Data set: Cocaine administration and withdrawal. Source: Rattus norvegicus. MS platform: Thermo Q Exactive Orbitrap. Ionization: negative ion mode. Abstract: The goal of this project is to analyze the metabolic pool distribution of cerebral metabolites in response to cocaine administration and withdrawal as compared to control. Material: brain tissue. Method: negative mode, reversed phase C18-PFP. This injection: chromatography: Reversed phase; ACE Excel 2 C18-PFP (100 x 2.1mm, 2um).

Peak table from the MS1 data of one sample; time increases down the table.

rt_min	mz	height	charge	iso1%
0.61	764.8	2.4e4	1	33
0.61	862.8	2.4e4	-	-
0.61	111.0	2.3e4	-	-
0.61	797.8	2.3e4	-	-
0.61	937.9	2.1e4	-	-
0.61	787.0	2.0e4	-	-
0.61	830.2	1.9e4	-	-
0.61	845.8	1.8e4	-	-
0.61	625.3	1.8e4	-	-
0.61	850.0	1.7e4	-	-
0.61	934.8	1.6e4	-	-
0.61	127.1	1.5e4	-	-
0.61	971.1	1.4e4	-	-
0.61	895.1	1.4e4	-	-
0.61	933.9	1.3e4	-	-
0.61	316.0	1.3e4	-	-
0.61	662.0	1.3e4	-	-
0.61	990.7	1.3e4	1	71
0.61	982.2	1.1e4	-	-
0.61	584.0	9.9e3	-	-
0.61	913.9	9.1e3	-	-
0.61	922.2	5.4e3	-	-
0.62	548.0	3.8e4	-	-
0.62	793.9	3.3e4	-	-
0.62	836.0	3.2e4	-	-
0.62	712.0	3.2e4	-	-
0.62	938.8	3.1e4	-	-
0.62	516.9	2.6e4	-	-
0.62	759.1	2.3e4	-	-
0.62	581.9	2.3e4	-	-
0.62	941.8	2.0e4	1	79
0.62	962.9	1.9e4	-	-
0.62	851.0	1.8e4	-	-
0.62	148.1	1.3e4	-	-
0.62	176.2	9.4e3	-	-
0.62	789.0	3.6e4	-	-
0.62	447.9	1.7e4	-	-
0.62	630.9	1.4e4	-	-
0.62	930.8	9.3e3	-	-
0.63	753.0	3.5e4	1	66
0.63	274.1	1.6e4	-	-
0.64	272.0	2.6e4	-	-
0.64	382.9	2.5e4	-	-
0.64	650.0	2.4e4	-	-
0.64	704.1	2.4e4	-	-
0.64	715.8	2.4e4	-	-
0.64	328.0	2.2e4	-	-
0.64	230.0	2.2e4	-	-
0.64	249.0	2.1e4	-	-
0.64	182.0	1.8e4	-	-
0.64	831.8	3.7e4	1	60
0.64	787.9	3.6e4	-	-
0.64	467.0	3.5e4	-	-
0.64	997.8	3.4e4	-	-
0.64	648.9	3.4e4	-	-
0.64	972.9	3.3e4	-	-
0.64	769.0	3.3e4	1	67
0.64	472.7	3.2e4	-	-
0.64	523.9	3.1e4	-	-
0.64	126.1	3.1e4	-	-
0.64	665.8	3.0e4	-	-
0.64	774.9	3.0e4	1	37
0.64	582.9	3.0e4	-	-
0.64	685.9	2.9e4	1	40
0.64	638.9	2.9e4	-	-
0.64	689.0	2.9e4	-	-
0.64	866.5	2.8e4	-	-
0.64	654.7	2.8e4	-	-
0.64	773.0	2.7e4	1	77
0.64	295.9	2.7e4	-	-
0.64	529.0	2.7e4	-	-
0.64	724.6	2.6e4	-	-
0.64	673.8	2.6e4	-	-
0.64	349.9	2.6e4	-	-
0.64	501.0	2.5e4	-	-
0.64	457.8	2.5e4	-	-
0.64	932.0	2.5e4	-	-
0.64	217.1	2.5e4	-	-
0.64	681.6	2.4e4	-	-
0.64	959.9	2.3e4	1	96
0.64	701.6	2.3e4	-	-
0.64	591.9	2.2e4	-	-
0.64	528.0	2.2e4	-	-
0.64	865.4	2.2e4	-	-
0.64	873.9	2.1e4	-	-
0.64	478.0	2.1e4	-	-
0.64	813.7	2.1e4	-	-
0.64	988.8	2.0e4	-	-
0.64	406.9	2.0e4	-	-
0.64	492.1	2.0e4	-	-
0.64	556.9	2.0e4	-	-
0.64	971.9	2.0e4	-	-
0.64	573.3	2.0e4	-	-
0.64	449.9	2.0e4	-	-
0.64	716.8	2.0e4	-	-
0.64	848.8	1.9e4	-	-
0.64	550.9	1.9e4	-	-
0.64	613.9	1.9e4	-	-
0.64	887.0	1.8e4	-	-
0.64	738.9	1.8e4	-	-
0.64	872.0	1.8e4	-	-
0.64	499.8	1.7e4	-	-
0.64	822.1	1.7e4	1	63
0.64	955.7	1.7e4	-	-
0.64	895.8	1.7e4	-	-
0.64	521.9	1.7e4	-	-
0.64	802.9	1.7e4	-	-
0.64	799.2	1.6e4	-	-
0.64	917.0	1.5e4	-	-
0.65	473.8	3.6e4	-	-
0.65	251.0	3.6e4	-	-
0.65	541.8	3.3e4	-	-
0.65	672.9	3.1e4	-	-
0.65	761.5	3.1e4	-	-
0.65	643.0	3.1e4	-	-
0.65	504.8	3.0e4	-	-
0.65	766.7	3.0e4	-	-
0.65	291.1	2.9e4	-	-
0.65	874.9	2.9e4	-	-
0.65	911.5	2.8e4	1	46
0.65	780.9	2.8e4	-	-
0.65	966.8	2.7e4	-	-
0.65	949.7	2.7e4	-	-
0.65	456.0	2.6e4	-	-
0.65	569.8	2.6e4	-	-
0.65	593.9	2.6e4	-	-
0.65	981.7	2.6e4	-	-
0.65	811.7	2.6e4	-	-
0.65	489.9	2.6e4	-	-
0.65	266.2	2.6e4	-	-
0.65	596.9	2.5e4	1	51
0.65	557.9	2.5e4	-	-
0.65	610.9	2.4e4	-	-
0.65	860.9	2.4e4	-	-
0.65	221.0	2.4e4	-	-
0.65	619.1	2.4e4	-	-
0.65	882.9	2.3e4	-	-
0.65	313.1	2.3e4	-	-
0.65	465.0	2.2e4	-	-
0.65	445.8	2.2e4	-	-
0.65	961.9	2.2e4	-	-
0.65	777.7	2.2e4	-	-
0.65	633.1	2.1e4	-	-
0.65	651.1	2.1e4	-	-
0.65	663.9	2.1e4	-	-
0.65	418.0	2.0e4	-	-
0.65	778.7	2.0e4	-	-
0.65	508.9	2.0e4	-	-
0.65	856.0	2.0e4	-	-
0.65	480.1	2.0e4	-	-
0.65	498.8	2.0e4	-	-
0.65	726.9	2.0e4	-	-
0.65	485.9	1.9e4	-	-
0.65	537.7	1.8e4	-	-
0.65	719.0	1.8e4	-	-
0.65	525.9	1.8e4	-	-
0.65	295.0	1.8e4	-	-
0.65	957.7	1.8e4	-	-
0.65	503.0	1.8e4	-	-
0.65	445.0	1.8e4	-	-
0.65	806.6	1.7e4	-	-
0.65	710.0	1.7e4	-	-
0.65	288.2	1.6e4	-	-
0.65	837.9	1.6e4	-	-
0.65	864.0	1.6e4	-	-
0.65	491.1	1.6e4	-	-
0.65	578.3	1.6e4	-	-
0.65	631.9	1.6e4	-	-
0.65	466.0	1.6e4	-	-
0.65	545.0	1.6e4	-	-
0.65	785.8	1.5e4	-	-
0.65	669.7	1.4e4	-	-
0.65	536.9	1.4e4	-	-
0.65	530.9	1.3e4	-	-
0.65	706.8	1.1e4	-	-
0.66	482.3	3.7e4	-	-
0.66	317.2	3.6e4	-	-
0.66	458.8	3.3e4	-	-
0.66	929.0	3.3e4	-	-
0.66	275.1	3.2e4	-	-
0.66	488.8	3.0e4	-	-
0.66	428.9	2.9e4	-	-
0.66	828.9	2.6e4	1	82
0.66	420.1	2.6e4	-	-
0.66	660.9	2.6e4	-	-
0.66	751.8	2.5e4	-	-
0.66	438.8	2.5e4	-	-
0.66	407.8	2.4e4	-	-
0.66	431.9	2.4e4	-	-
0.66	616.9	2.4e4	-	-
0.66	546.0	2.3e4	-	-
0.66	896.1	2.3e4	-	-
0.66	423.9	2.3e4	-	-
0.66	646.1	2.3e4	-	-
0.66	965.8	2.3e4	-	-
0.66	505.8	2.3e4	-	-
0.66	456.9	2.3e4	-	-
0.66	621.0	2.3e4	-	-
0.66	983.2	2.2e4	-	-
0.66	939.9	2.2e4	-	-
0.66	453.8	2.1e4	-	-
0.66	743.6	2.1e4	-	-
0.66	819.8	2.1e4	-	-
0.66	585.9	2.1e4	-	-
0.66	439.8	2.1e4	-	-
0.66	535.0	2.0e4	-	-
0.66	897.8	2.0e4	-	-
0.66	695.8	1.9e4	-	-
0.66	768.1	1.9e4	-	-
0.66	741.4	1.9e4	-	-
0.66	609.6	1.9e4	-	-
0.66	648.0	1.9e4	-	-
0.66	594.8	1.9e4	1	61
0.66	572.0	1.9e4	-	-
0.66	383.9	1.8e4	-	-
0.66	881.9	1.8e4	-	-
0.66	835.1	1.7e4	-	-
0.66	599.0	1.6e4	-	-
0.66	555.0	1.6e4	-	-
0.66	735.4	1.6e4	-	-
0.66	964.0	1.6e4	-	-
0.66	739.9	1.6e4	-	-
0.66	679.8	1.6e4	-	-
0.66	693.0	1.6e4	-	-
0.66	290.0	1.4e4	-	-
0.66	737.9	1.4e4	-	-
0.66	426.1	1.4e4	-	-
0.66	461.9	1.4e4	-	-
0.66	694.9	1.1e4	-	-
0.66	512.2	1.1e4	-	-
0.66	252.0	3.8e4	-	-
0.66	268.1	3.8e4	-	-
0.66	486.7	3.1e4	-	-
0.66	130.0	3.0e4	-	-
0.66	223.2	2.6e4	-	-
0.66	435.1	2.5e4	-	-
0.66	891.2	2.4e4	-	-
0.66	250.2	2.4e4	-	-
0.66	796.7	2.4e4	-	-
0.66	721.7	2.4e4	1	74
0.66	430.9	2.3e4	-	-
0.66	921.0	2.2e4	-	-
0.66	640.9	2.2e4	1	63
0.66	894.9	2.1e4	-	-
0.66	971.6	2.1e4	-	-
0.66	430.0	2.0e4	-	-
0.66	899.9	1.9e4	-	-
0.66	504.0	1.9e4	-	-
0.66	989.8	1.8e4	1	84
0.66	527.0	1.8e4	-	-
0.66	910.6	1.8e4	-	-
0.66	608.9	1.8e4	-	-
0.66	937.6	1.7e4	-	-
0.66	619.9	1.7e4	-	-
0.66	153.1	1.7e4	-	-
0.66	901.3	1.3e4	-	-
0.66	446.8	1.3e4	-	-
0.67	149.1	3.7e4	-	-
0.67	125.0	3.2e4	-	-
0.67	889.8	2.9e4	-	-
0.67	269.0	2.8e4	-	-
0.67	364.1	2.8e4	-	-
0.67	321.1	2.8e4	-	-
0.67	614.8	2.8e4	-	-
0.67	926.6	2.7e4	-	-
0.67	588.0	2.6e4	-	-
0.67	809.2	2.6e4	-	-
0.67	371.0	2.6e4	-	-
0.67	202.9	2.5e4	-	-
0.67	869.9	2.4e4	-	-
0.67	756.4	2.4e4	-	-
0.67	423.0	2.4e4	-	-
0.67	410.0	2.3e4	-	-
0.67	419.0	2.2e4	-	-
0.67	613.1	2.0e4	-	-
0.67	116.1	1.9e4	-	-
0.67	542.8	1.9e4	-	-
0.67	827.1	1.8e4	-	-
0.67	748.9	1.7e4	-	-
0.67	484.9	1.6e4	-	-
0.67	207.3	1.6e4	-	-
0.67	824.9	1.6e4	-	-
0.67	797.4	1.4e4	-	-
0.67	947.9	1.4e4	-	-
0.67	917.7	1.3e4	-	-
0.67	148.1	1.2e4	-	-
0.67	727.8	1.2e4	-	-
0.68	103.0	2.5e4	-	-
0.68	157.1	2.5e4	-	-
0.68	228.1	2.3e4	-	-
0.68	529.9	2.3e4	-	-
0.68	339.1	2.2e4	-	-
0.68	521.0	2.2e4	-	-
0.68	600.7	2.1e4	-	-
0.68	151.1	2.0e4	-	-
0.68	306.1	1.9e4	-	-
0.68	390.3	1.9e4	-	-
0.68	274.1	1.9e4	-	-
0.68	450.7	1.8e4	-	-
0.68	409.1	1.7e4	-	-
0.68	791.4	1.7e4	-	-
0.68	558.9	1.5e4	-	-
0.68	414.9	1.5e4	-	-
0.68	177.1	1.5e4	-	-
0.68	248.0	1.2e4	-	-
0.69	302.1	3.5e4	-	-
0.69	272.9	2.9e4	-	-
0.69	414.0	2.6e4	-	-
0.69	590.9	2.2e4	-	-
0.69	416.9	2.0e4	-	-
0.69	370.0	2.0e4	-	-
0.69	338.1	1.9e4	-	-
0.69	133.1	1.8e4	-	-
0.69	922.9	1.8e4	-	-
0.69	257.2	1.4e4	-	-
0.69	702.0	1.3e4	-	-
0.69	743.2	1.2e4	-	-
0.69	630.0	1.1e4	-	-
0.69	708.1	3.4e4	-	-
0.69	562.9	3.4e4	-	-
0.69	540.1	3.3e4	-	-
0.69	552.8	3.2e4	-	-
0.69	752.7	3.0e4	-	-
0.69	155.1	2.6e4	-	-
0.69	606.8	1.8e4	-	-
0.69	433.0	1.7e4	-	-
0.69	584.9	1.6e4	-	-
0.69	578.9	1.5e4	-	-
0.69	243.0	1.2e4	-	-
0.69	747.0	1.1e4	-	-
0.70	705.0	2.8e4	-	-
0.70	189.1	2.0e4	-	-
0.70	866.1	2.0e4	-	-
0.70	205.0	1.9e4	-	-
0.70	868.2	1.7e4	-	-
0.70	238.0	1.1e4	-	-
0.70	531.1	2.9e4	-	-
0.70	516.2	2.9e4	-	-
0.70	322.0	2.3e4	-	-
0.70	523.2	1.6e4	-	-
0.70	264.9	1.5e4	-	-
0.70	211.1	8.8e3	-	-
0.70	884.8	8.0e3	-	-
0.71	670.0	3.5e4	-	-
0.71	844.0	2.4e4	-	-
0.71	323.1	1.5e4	-	-
0.71	876.6	7.9e3	-	-
0.71	292.1	7.4e3	-	-
0.71	152.1	5.9e3	-	-
0.72	857.9	7.6e3	-	-
0.72	668.0	7.0e3	-	-
0.73	670.9	3.5e4	-	-
0.73	355.1	2.1e4	1	28
0.73	438.7	1.5e4	-	-
0.73	839.0	9.1e3	-	-
0.73	517.2	8.8e3	1	51
0.73	612.0	8.5e3	-	-
0.73	205.9	8.4e3	-	-
0.73	786.0	8.3e3	-	-
0.73	423.3	7.5e3	-	-
0.73	779.9	6.6e3	-	-
0.73	422.5	6.6e3	-	-
0.73	697.0	1.9e4	-	-
0.73	219.4	9.8e3	-	-
0.73	851.2	6.4e3	-	-
0.73	707.2	5.6e3	-	-
0.74	658.1	2.4e4	-	-
0.74	441.0	1.9e4	-	-
0.74	365.1	1.5e4	-	-
0.74	394.1	1.4e4	-	-
0.74	97.0	1.0e4	-	-
0.74	142.0	9.4e3	-	-
0.74	202.0	7.0e3	-	-
0.74	567.1	6.3e3	-	-
0.74	223.1	5.8e3	-	-
0.75	723.8	1.2e4	-	-
0.75	440.3	8.2e3	-	-
0.75	140.0	6.9e3	-	-
0.75	618.2	6.5e3	-	-
0.75	160.1	5.8e3	-	-
0.75	159.1	1.9e4	-	-
0.75	225.1	1.7e4	1	24
0.76	233.2	9.5e3	-	-
0.76	659.2	9.4e3	-	-
0.76	242.1	6.6e3	-	-
0.76	474.1	6.2e3	-	-
0.77	316.2	2.7e4	1	16
0.77	144.1	1.7e4	-	-
0.77	442.9	1.2e4	-	-
0.77	448.2	1.1e4	1	42
0.77	420.1	1.0e4	-	-
0.77	420.9	7.2e3	-	-
0.77	478.9	6.9e3	-	-
0.78	408.0	2.8e4	1	21
0.78	278.1	1.7e4	1	19
0.78	648.1	1.5e4	-	-
0.78	251.2	1.5e4	-	-
0.78	351.2	1.1e4	-	-
0.78	756.6	1.1e4	-	-
0.78	531.9	1.1e4	-	-
